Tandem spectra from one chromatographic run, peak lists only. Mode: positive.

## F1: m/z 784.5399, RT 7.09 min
107.073(9)
122.097(100)
123.095(18)
383.139(10)
439.202(13)
493.740(11)
495.248(12)
496.263(22)
607.400(16)
608.401(13)
652.028(10)
664.482(11)
685.432(22)
686.439(14)

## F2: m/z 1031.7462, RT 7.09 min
184.169(5)
335.286(5)
365.129(8)
367.208(4)
369.118(5)
369.296(100)
369.997(6)
370.302(27)
371.221(5)
371.244(4)
371.302(9)
520.841(5)
685.434(11)
686.431(5)

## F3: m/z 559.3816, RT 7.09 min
99.047(16)
109.096(16)
160.993(14)
251.065(14)
298.190(15)
301.157(16)
348.995(16)
358.910(18)
437.830(16)
465.812(14)
482.431(17)
519.361(18)
537.663(20)
559.378(100)

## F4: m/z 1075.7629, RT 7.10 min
224.106(23)
232.739(18)
246.100(22)
409.207(18)
412.665(18)
413.319(100)
414.274(39)
414.330(25)
541.760(21)
663.436(25)
685.437(77)
686.432(22)
687.448(38)
883.589(19)

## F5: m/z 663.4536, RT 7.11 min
251.046(6)
307.107(7)
327.077(36)
328.081(9)
383.140(60)
384.142(16)
439.203(84)
440.206(23)
495.265(100)
496.267(35)
551.328(44)
552.329(15)
607.389(14)
608.391(7)

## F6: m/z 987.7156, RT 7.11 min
268.810(11)
325.198(13)
325.270(100)
326.104(9)
326.276(14)
327.244(9)
328.181(12)
493.400(13)
495.258(16)
659.341(9)
685.433(78)
686.434(42)
687.429(21)
708.097(11)

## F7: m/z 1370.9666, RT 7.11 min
495.274(43)
496.255(30)
551.324(75)
552.331(25)
607.386(52)
609.402(19)
663.449(100)
664.452(58)
665.439(16)
685.432(19)
686.434(18)
702.398(18)
708.506(30)
709.513(16)

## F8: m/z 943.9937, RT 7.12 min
242.145(41)
282.187(56)
282.226(35)
282.276(45)
283.225(100)
284.167(38)
285.146(66)
285.196(34)
287.138(35)
490.892(34)
685.439(68)
686.444(40)
687.426(34)
691.783(35)

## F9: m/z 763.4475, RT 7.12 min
153.933(34)
221.089(43)
281.050(31)
423.211(32)
495.270(62)
551.326(32)
607.390(35)
670.946(43)
685.435(100)
686.432(93)
687.469(46)
717.534(33)
726.379(32)
761.473(40)

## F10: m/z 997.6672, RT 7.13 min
226.967(7)
332.334(15)
333.326(9)
335.220(16)
336.139(14)
336.175(10)
337.102(13)
339.281(10)
340.389(8)
551.338(14)
663.442(10)
685.430(100)
686.431(75)
687.434(10)

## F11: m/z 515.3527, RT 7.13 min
149.094(20)
149.150(21)
172.111(20)
246.160(20)
281.060(20)
336.223(19)
354.197(20)
383.919(22)
401.150(18)
403.733(24)
448.779(22)
469.353(19)
513.269(32)
515.352(100)

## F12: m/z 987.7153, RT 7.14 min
129.991(10)
204.967(11)
280.803(13)
290.758(16)
319.990(11)
325.272(100)
326.257(25)
327.280(15)
329.260(11)
495.265(12)
685.433(33)
686.432(40)
687.438(12)
691.444(12)

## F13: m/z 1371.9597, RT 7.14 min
433.998(10)
440.215(11)
495.257(21)
551.324(100)
552.327(30)
554.700(10)
607.383(47)
608.390(36)
609.384(16)
620.685(12)
663.448(83)
664.451(53)
708.506(17)
831.345(10)

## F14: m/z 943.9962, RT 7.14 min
172.116(23)
184.883(22)
279.198(24)
281.118(21)
285.122(35)
286.217(36)
419.224(21)
495.274(31)
524.727(24)
607.397(57)
685.432(100)
686.431(30)
687.441(30)
711.341(21)

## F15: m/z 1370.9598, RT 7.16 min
439.203(14)
441.239(10)
495.270(20)
496.268(16)
551.323(19)
552.333(26)
607.382(36)
608.394(35)
663.450(100)
664.450(82)
665.457(16)
685.416(15)
708.503(16)
710.523(14)

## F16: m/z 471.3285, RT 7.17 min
109.096(10)
121.101(11)
128.112(9)
201.087(6)
219.211(6)
287.277(8)
294.029(8)
329.173(7)
357.761(8)
358.198(11)
373.193(8)
413.247(7)
469.319(8)
471.331(100)

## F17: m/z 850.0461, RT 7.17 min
158.929(26)
185.077(25)
185.110(100)
186.123(53)
188.098(25)
304.940(21)
489.314(22)
583.971(24)
685.436(80)
686.431(56)
751.466(26)
807.999(41)
809.014(27)
847.521(24)

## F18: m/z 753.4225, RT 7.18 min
94.070(14)
333.797(16)
403.810(15)
429.099(14)
439.218(16)
473.329(17)
663.463(18)
685.429(100)
685.506(17)
686.435(98)
691.418(15)
691.909(18)
749.405(16)
750.519(16)

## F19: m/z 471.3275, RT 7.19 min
147.118(16)
174.132(15)
184.083(14)
188.047(25)
219.170(14)
241.112(16)
259.238(19)
273.145(16)
298.132(14)
320.813(14)
324.123(18)
358.070(14)
469.317(18)
471.328(100)

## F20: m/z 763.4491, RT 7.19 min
94.064(26)
102.129(24)
175.135(24)
282.045(25)
286.198(24)
358.070(27)
496.279(23)
551.323(33)
638.358(27)
663.108(34)
685.433(94)
686.428(100)
725.348(29)
726.476(27)

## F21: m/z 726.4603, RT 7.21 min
685.434(100)
686.436(44)
687.436(11)

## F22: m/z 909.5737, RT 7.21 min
193.094(13)
230.924(13)
243.081(13)
244.168(14)
245.131(15)
246.131(18)
247.121(100)
248.123(15)
248.236(24)
250.179(17)
575.924(12)
663.195(13)
685.437(29)
686.445(23)

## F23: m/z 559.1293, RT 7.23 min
107.085(44)
132.085(49)
169.839(55)
188.139(49)
214.828(53)
217.042(48)
227.048(51)
265.107(48)
285.001(45)
300.077(56)
432.250(55)
553.206(45)
557.357(77)
559.130(100)

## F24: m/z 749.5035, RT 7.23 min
117.087(31)
197.111(32)
211.171(39)
473.351(29)
496.309(30)
506.331(31)
535.409(31)
622.417(30)
647.409(32)
685.430(61)
686.441(58)
688.490(31)
691.936(29)
749.501(100)

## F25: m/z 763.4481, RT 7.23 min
98.086(34)
173.133(34)
281.067(36)
282.042(29)
415.034(29)
439.201(28)
467.295(30)
495.265(29)
551.339(31)
663.444(30)
685.433(100)
686.433(95)
709.335(29)
725.361(32)

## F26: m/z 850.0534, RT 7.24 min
44.935(31)
175.992(31)
185.110(100)
186.097(33)
187.124(30)
189.113(54)
190.125(44)
192.075(31)
232.129(31)
685.435(56)
685.522(33)
686.448(72)
808.003(73)
809.025(42)

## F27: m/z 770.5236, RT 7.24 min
108.081(100)
109.080(51)
178.999(23)
196.996(27)
271.178(29)
310.222(25)
500.089(24)
552.350(28)
640.461(27)
685.435(40)
686.433(26)
698.212(22)
725.377(25)
726.350(26)

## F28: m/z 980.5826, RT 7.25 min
141.022(48)
143.024(36)
163.032(11)
175.831(11)
178.122(100)
179.127(18)
318.135(57)
318.243(24)
319.136(21)
319.242(22)
320.132(35)
321.208(14)
495.262(24)
686.452(12)

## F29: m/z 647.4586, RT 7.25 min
101.059(14)
121.106(17)
245.190(17)
250.179(14)
269.245(14)
293.702(12)
319.318(15)
324.237(12)
353.681(12)
423.215(16)
448.046(19)
513.364(13)
538.342(13)
647.465(100)

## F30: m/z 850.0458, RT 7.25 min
134.076(27)
184.107(35)
185.111(61)
186.013(26)
186.123(37)
411.792(25)
439.193(33)
675.972(36)
685.440(100)
686.442(30)
808.006(76)
808.971(42)
809.005(58)
847.255(27)

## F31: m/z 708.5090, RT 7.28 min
171.138(27)
382.244(29)
439.204(90)
440.208(30)
495.265(79)
496.272(54)
551.325(48)
552.339(58)
607.392(100)
662.462(26)
663.457(62)
686.794(25)
687.472(25)
705.480(50)

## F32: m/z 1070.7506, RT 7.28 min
164.106(10)
178.121(14)
221.174(30)
236.161(10)
250.178(33)
266.170(18)
363.303(11)
406.294(13)
407.285(10)
411.279(9)
685.432(100)
686.437(60)
687.437(13)
688.443(10)

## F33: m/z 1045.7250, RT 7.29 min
383.278(100)
384.285(33)
385.288(28)
495.264(100)
551.317(66)
552.322(36)
607.393(61)
608.396(26)
663.455(87)
685.436(46)
691.412(44)
691.930(46)
692.411(23)
692.900(28)

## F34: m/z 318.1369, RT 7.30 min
106.078(16)
114.012(30)
114.045(20)
133.102(17)
136.076(15)
139.013(17)
141.022(100)
142.032(17)
143.083(15)
146.096(16)
161.094(44)
162.101(41)
173.133(16)
177.131(15)

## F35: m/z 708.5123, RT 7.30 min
251.047(19)
307.116(26)
327.078(28)
383.143(20)
384.151(27)
439.200(58)
440.215(25)
495.265(94)
496.266(44)
551.330(67)
607.392(100)
663.449(26)
669.465(21)
705.489(30)

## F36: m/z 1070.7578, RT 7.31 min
220.163(14)
236.164(17)
250.177(30)
266.175(13)
359.311(11)
407.299(10)
410.338(12)
411.319(11)
413.264(12)
414.206(10)
685.431(100)
686.435(58)
687.425(10)
687.459(19)

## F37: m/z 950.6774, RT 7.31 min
89.039(5)
286.208(6)
287.149(5)
287.283(6)
288.230(100)
288.289(6)
289.118(5)
289.237(16)
290.236(7)
514.248(6)
685.432(19)
686.443(10)
687.454(5)
726.374(5)

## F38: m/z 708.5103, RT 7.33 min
383.138(40)
384.149(30)
439.207(80)
495.262(78)
496.265(74)
551.329(94)
607.389(100)
608.397(37)
609.394(46)
647.425(27)
663.448(51)
664.443(27)
687.463(37)
705.457(26)

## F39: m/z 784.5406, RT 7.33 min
108.077(6)
122.097(100)
123.095(27)
124.083(14)
383.139(6)
439.208(13)
495.270(16)
551.315(7)
607.387(11)
608.398(6)
663.451(7)
685.429(20)
686.427(8)
726.352(6)

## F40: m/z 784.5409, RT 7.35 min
122.097(100)
123.094(19)
124.088(11)
125.085(10)
439.210(17)
495.255(29)
496.267(8)
551.335(19)
556.239(7)
584.914(7)
607.382(11)
685.435(10)
686.407(8)
747.412(8)

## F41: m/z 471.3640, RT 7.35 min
111.961(16)
113.932(17)
174.027(25)
176.829(21)
187.087(19)
190.099(16)
250.065(100)
265.006(16)
306.124(29)
307.125(27)
326.319(24)
362.189(99)
418.269(25)
471.359(94)

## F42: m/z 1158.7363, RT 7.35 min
362.183(3)
496.295(100)
497.296(27)
498.307(5)
499.297(6)
499.402(4)
551.313(3)
552.322(4)
685.432(70)
685.519(3)
686.436(30)
687.439(10)
688.391(3)

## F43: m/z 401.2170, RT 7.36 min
123.041(61)
191.138(100)
231.211(55)
246.087(85)
250.057(54)
260.130(54)
278.085(52)
278.121(55)
281.140(56)
298.981(54)
345.166(51)
353.662(57)
355.179(51)
380.029(53)

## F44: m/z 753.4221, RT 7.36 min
279.091(14)
299.060(14)
419.204(14)
495.273(14)
592.384(15)
613.989(15)
685.437(100)
686.438(73)
687.426(14)
687.952(14)
691.920(14)
692.407(30)
721.383(15)
750.495(23)

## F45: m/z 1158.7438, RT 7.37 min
266.187(6)
364.797(6)
495.269(7)
495.431(8)
496.293(100)
497.294(26)
498.307(9)
499.327(10)
685.435(100)
686.432(23)
687.441(17)
687.519(7)
688.456(6)
702.346(6)

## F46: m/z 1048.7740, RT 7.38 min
383.308(86)
384.317(24)
385.297(37)
388.277(22)
439.199(25)
495.267(100)
496.267(68)
551.329(92)
552.331(58)
607.386(79)
608.394(41)
663.451(78)
664.458(30)
686.434(19)

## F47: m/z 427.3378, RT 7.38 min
109.103(28)
131.089(31)
158.962(27)
161.107(24)
213.148(22)
224.047(26)
254.197(27)
284.165(26)
293.180(23)
317.978(23)
352.196(31)
424.289(34)
425.396(23)
427.338(100)

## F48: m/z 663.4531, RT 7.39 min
251.046(9)
307.108(6)
327.078(38)
328.079(8)
383.140(60)
384.144(16)
439.202(69)
440.205(22)
495.265(100)
496.268(36)
551.328(42)
552.329(18)
607.390(12)
608.393(6)

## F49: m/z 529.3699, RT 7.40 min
123.116(10)
156.123(10)
163.108(9)
163.146(10)
184.899(12)
197.010(11)
297.115(9)
427.747(13)
437.143(10)
474.373(11)
477.434(9)
485.395(9)
487.155(10)
529.368(100)

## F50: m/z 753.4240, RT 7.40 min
94.065(30)
144.075(19)
441.193(15)
495.261(24)
607.392(18)
648.422(24)
685.436(100)
686.319(19)
686.434(31)
687.440(20)
710.928(16)
721.453(21)
722.367(17)
750.997(18)

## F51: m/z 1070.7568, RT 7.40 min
221.173(32)
250.175(14)
269.865(13)
314.905(16)
407.293(17)
407.325(17)
409.317(30)
409.360(14)
411.298(18)
413.306(20)
677.893(14)
684.803(13)
685.427(100)
686.443(21)

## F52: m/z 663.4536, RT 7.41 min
251.048(10)
307.109(8)
327.078(35)
328.081(8)
383.140(75)
384.144(15)
439.202(100)
440.206(25)
495.264(99)
496.269(39)
551.328(48)
552.331(13)
607.387(16)
608.393(8)

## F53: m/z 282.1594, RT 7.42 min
106.062(35)
108.053(32)
123.079(35)
137.084(32)
155.091(32)
156.086(32)
183.067(100)
193.880(32)
196.075(33)
197.087(47)
211.816(34)
221.116(32)
226.100(72)
238.092(41)

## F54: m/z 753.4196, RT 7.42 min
299.053(21)
437.267(21)
495.262(21)
551.331(25)
552.340(38)
582.366(23)
685.430(100)
686.158(22)
686.429(45)
687.437(34)
691.428(42)
719.535(21)
750.484(24)
751.177(22)

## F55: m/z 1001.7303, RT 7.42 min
247.971(6)
338.264(7)
339.285(100)
340.291(27)
439.202(7)
495.263(14)
496.266(10)
551.314(13)
607.390(9)
608.401(6)
663.447(11)
685.423(34)
686.437(21)
687.454(9)

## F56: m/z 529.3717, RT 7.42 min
101.059(21)
107.089(34)
136.120(19)
207.026(22)
245.165(18)
261.084(21)
312.814(17)
328.069(21)
449.256(23)
467.295(27)
491.302(19)
496.282(21)
527.539(19)
529.371(100)

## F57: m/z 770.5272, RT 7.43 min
95.072(25)
108.082(100)
109.080(33)
129.096(21)
437.775(20)
437.846(20)
438.800(24)
439.194(30)
551.335(25)
649.276(20)
663.441(23)
685.435(50)
686.438(21)
766.528(18)

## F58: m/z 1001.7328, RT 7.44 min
339.193(5)
339.287(100)
340.284(19)
342.267(4)
440.219(5)
495.264(9)
496.267(9)
551.325(6)
607.375(8)
608.385(8)
663.453(7)
685.434(30)
686.436(12)
687.444(5)

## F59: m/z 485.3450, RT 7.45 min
139.079(18)
151.153(30)
175.135(30)
178.913(27)
198.132(18)
204.133(29)
212.092(17)
252.088(22)
350.242(20)
408.925(20)
409.948(19)
435.393(18)
469.367(20)
485.342(100)

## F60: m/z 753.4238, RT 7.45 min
94.063(25)
439.268(14)
495.290(17)
583.380(21)
647.418(31)
651.276(16)
663.436(15)
678.412(14)
685.435(100)
686.436(44)
687.438(24)
691.414(14)
691.920(15)
750.507(27)

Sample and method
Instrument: maXis
Sample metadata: run type: standard; dose: 10 µM; extract: methanol
Dataset: NIH Pharmacologically Active Library
